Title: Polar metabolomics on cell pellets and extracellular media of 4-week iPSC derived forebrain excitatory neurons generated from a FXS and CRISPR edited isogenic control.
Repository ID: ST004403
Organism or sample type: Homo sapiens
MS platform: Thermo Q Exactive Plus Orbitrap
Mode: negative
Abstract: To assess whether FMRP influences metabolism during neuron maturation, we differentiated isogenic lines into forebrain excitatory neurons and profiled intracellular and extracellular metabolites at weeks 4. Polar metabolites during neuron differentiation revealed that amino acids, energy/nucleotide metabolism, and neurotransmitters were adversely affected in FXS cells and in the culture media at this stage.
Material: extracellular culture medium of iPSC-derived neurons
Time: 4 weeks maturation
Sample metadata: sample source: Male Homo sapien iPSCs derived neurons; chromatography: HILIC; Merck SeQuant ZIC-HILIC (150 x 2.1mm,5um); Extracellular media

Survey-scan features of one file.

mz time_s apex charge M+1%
111.019 403 8.1e5 - -
187.062 403 7.9e5 - -
172.062 403 7.8e5 - -
146.035 403 7.6e5 - -
161.046 403 7.3e5 - -
186.086 403 7.2e5 - -
97.039 403 7.2e5 - -
177.077 403 7.2e5 - -
173.046 403 6.8e5 - -
75.007 403 6.8e5 - -
173.082 403 6.7e5 - -
198.078 403 6.7e5 - -
114.019 403 6.5e5 - -
202.073 403 6.4e5 - -
144.056 403 6.4e5 - -
146.071 403 6.0e5 - -
108.055 403 6.0e5 - -
154.061 403 5.9e5 - -
166.061 403 5.2e5 - -
138.030 403 4.9e5 - -
214.073 403 4.8e5 - -
117.019 403 4.8e5 - -
113.035 403 4.7e5 - -
96.055 403 4.7e5 - -
139.050 403 4.7e5 - -
96.008 403 4.7e5 - -
210.078 403 4.5e5 - -
135.055 403 4.5e5 - -
184.062 403 4.5e5 - -
196.061 403 4.1e5 - -
191.056 403 4.0e5 - -
201.078 403 3.8e5 - -
228.089 403 3.7e5 - -
127.050 403 3.7e5 - -
225.089 403 3.7e5 - -
163.039 403 3.6e5 - -
203.093 403 3.4e5 - -
164.082 403 3.3e5 - -
200.093 403 3.2e5 - -
147.030 403 3.1e5 - -
185.083 403 3.1e5 - -
193.072 403 3.0e5 - -
94.029 403 2.9e5 - -
205.072 403 2.6e5 - -
243.100 403 2.5e5 - -
72.992 403 2.3e5 - -
115.050 403 2.3e5 - -
151.061 403 2.2e5 - -
176.082 403 2.2e5 - -
203.057 403 2.1e5 - -
241.084 403 2.1e5 - -
229.084 403 2.0e5 - -
119.049 403 2.0e5 - -
100.003 403 1.9e5 - -
232.084 403 1.8e5 - -
176.056 403 1.7e5 - -
239.105 403 1.7e5 - -
226.073 403 1.6e5 - -
267.100 403 1.6e5 - -
119.034 403 1.6e5 - -
242.104 403 1.5e5 - -
224.094 403 1.5e5 - -
255.100 403 1.5e5 - -
240.089 403 1.5e5 - -
213.078 403 1.5e5 - -
230.068 403 1.5e5 - -
96.044 403 1.4e5 - -
252.100 403 1.4e5 - -
246.099 403 1.3e5 - -
257.116 403 1.3e5 - -
282.111 403 1.2e5 - -
586.180 404 2.9e5 1 29
440.148 404 1.2e5 1 20
391.155 405 4.8e5 1 16
399.097 405 4.2e5 - -
361.141 405 1.8e5 1 28
421.079 405 1.5e5 - -
454.080 405 1.3e5 - -
406.108 405 1.3e5 - -
432.010 405 1.2e5 - -
181.063 405 1.2e5 - -
336.899 405 1.1e5 - -
522.183 405 1.2e5 1 27
136.051 406 6.4e5 - -
173.100 406 3.5e5 - -
265.044 406 2.9e5 1 17
184.007 406 1.5e5 - -
203.051 406 1.5e5 - -
180.077 406 1.4e5 - -
216.098 406 1.3e5 - -
419.144 406 1.2e5 - -
170.996 408 5.8e5 - -
253.086 408 2.3e5 - -
283.069 408 2.0e5 1 6
305.136 409 2.4e5 - -
291.016 412 1.6e5 - -
242.041 413 2.4e5 - -
308.013 413 1.5e5 1 4
174.954 415 1.5e5 - -
238.069 415 1.5e5 - -
